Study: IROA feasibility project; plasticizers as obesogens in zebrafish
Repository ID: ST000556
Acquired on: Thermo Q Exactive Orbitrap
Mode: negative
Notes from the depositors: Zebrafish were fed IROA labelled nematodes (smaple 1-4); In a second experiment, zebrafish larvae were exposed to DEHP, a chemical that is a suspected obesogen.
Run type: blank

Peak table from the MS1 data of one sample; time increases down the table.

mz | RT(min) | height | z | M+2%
175.062 | 16.32 | 6.6e3 | - | -
240.911 | 16.32 | 6.3e3 | - | -
83.036 | 16.32 | 1.1e4 | - | -
742.535 | 16.33 | 1.6e4 | - | -
407.204 | 16.33 | 8.9e3 | - | -
818.546 | 16.34 | 5.7e3 | 1 | -
333.937 | 16.34 | 5.6e3 | - | -
351.252 | 16.35 | 7.2e3 | - | -
137.967 | 16.35 | 5.4e3 | - | -
283.263 | 16.35 | 3.7e4 | 1 | -
854.590 | 16.35 | 1.4e4 | - | -
95.025 | 16.35 | 8.7e3 | - | -
104.025 | 16.36 | 8.1e3 | - | -
107.044 | 16.36 | 3.1e4 | - | -
163.063 | 16.36 | 2.2e4 | - | -
159.067 | 16.36 | 1.3e4 | - | -
108.020 | 16.36 | 1.1e4 | - | -
186.079 | 16.36 | 1.0e4 | - | -
134.072 | 16.36 | 7.6e3 | - | -
175.063 | 16.36 | 7.3e3 | - | -
150.067 | 16.36 | 6.8e3 | - | -
161.047 | 16.36 | 6.8e3 | - | -
172.063 | 16.36 | 6.7e3 | - | -
198.078 | 16.36 | 6.5e3 | - | -
133.041 | 16.36 | 6.1e3 | - | -
189.078 | 16.36 | 5.8e3 | - | -
138.067 | 16.37 | 6.3e3 | - | -
127.051 | 16.37 | 5.6e3 | - | -
107.025 | 16.38 | 1.2e4 | - | -
90.009 | 16.38 | 1.1e4 | - | -
125.036 | 16.38 | 8.5e3 | - | -
80.025 | 16.38 | 7.9e3 | - | -
82.029 | 16.38 | 7.4e3 | - | -
297.244 | 16.38 | 7.0e3 | - | -
855.597 | 16.39 | 6.3e3 | - | -
896.562 | 16.41 | 1.3e4 | - | -
491.180 | 16.41 | 6.3e3 | - | -
915.347 | 16.42 | 5.4e3 | - | -
168.031 | 16.43 | 7.3e3 | - | -
144.031 | 16.44 | 7.5e3 | - | -
144.057 | 16.45 | 7.0e3 | - | -
91.030 | 16.47 | 1.7e4 | - | -
498.214 | 16.47 | 7.4e3 | - | -
805.575 | 16.50 | 6.9e3 | - | -
125.036 | 16.51 | 9.4e3 | - | -
138.067 | 16.51 | 7.9e3 | - | -
90.009 | 16.51 | 7.5e3 | - | -
161.047 | 16.51 | 6.8e3 | - | -
80.025 | 16.51 | 5.6e3 | - | -
108.020 | 16.52 | 1.0e4 | - | -
147.067 | 16.52 | 8.8e3 | - | -
82.029 | 16.52 | 6.7e3 | - | -
121.041 | 16.52 | 6.4e3 | - | -
144.057 | 16.52 | 8.0e3 | - | -
135.031 | 16.52 | 7.4e3 | - | -
134.072 | 16.52 | 7.2e3 | - | -
172.063 | 16.52 | 6.8e3 | - | -
186.079 | 16.54 | 6.9e3 | - | -
150.067 | 16.54 | 6.9e3 | - | -
175.062 | 16.54 | 6.5e3 | - | -
89.024 | 16.57 | 1.0e4 | - | -
894.411 | 16.60 | 9.7e3 | - | -
952.240 | 16.60 | 5.4e3 | - | -
118.030 | 16.61 | 5.6e3 | - | -
91.030 | 16.62 | 1.4e4 | - | -
108.031 | 16.62 | 6.4e3 | - | -
474.853 | 16.62 | 5.7e3 | - | -
163.063 | 16.62 | 5.3e3 | - | -
426.922 | 16.63 | 1.4e4 | - | -
475.209 | 16.63 | 5.6e3 | - | -
484.881 | 16.64 | 1.0e4 | - | -
89.024 | 16.66 | 1.1e4 | - | -
82.971 | 16.67 | 1.0e4 | - | -
172.941 | 16.68 | 7.9e3 | - | -
122.036 | 16.69 | 9.4e3 | - | -
645.130 | 16.69 | 1.6e4 | 1 | 76
241.056 | 16.69 | 1.4e4 | - | -
297.048 | 16.69 | 1.4e4 | - | -
211.046 | 16.69 | 1.1e4 | - | -
212.980 | 16.69 | 6.4e3 | - | -
359.084 | 16.69 | 5.4e3 | - | -
91.022 | 16.70 | 3.2e4 | - | -
648.124 | 16.70 | 5.6e3 | - | -
166.040 | 16.70 | 1.5e4 | - | -
238.891 | 16.70 | 5.6e3 | - | -
944.360 | 16.71 | 9.4e3 | - | -
135.031 | 16.71 | 6.2e3 | - | -
142.982 | 16.73 | 9.6e3 | - | -
536.179 | 16.73 | 5.4e3 | - | -
943.370 | 16.73 | 5.5e3 | - | -
220.853 | 16.74 | 6.1e3 | - | -
542.840 | 16.74 | 5.4e3 | - | -
407.205 | 16.75 | 6.1e3 | - | -
112.999 | 16.76 | 3.3e4 | - | -
944.366 | 16.77 | 1.1e4 | - | -
896.570 | 16.77 | 7.6e3 | - | -
128.878 | 16.77 | 5.4e3 | - | -
429.303 | 16.78 | 9.5e3 | 1 | -
943.370 | 16.78 | 7.2e3 | - | -
408.863 | 16.78 | 5.7e3 | - | -
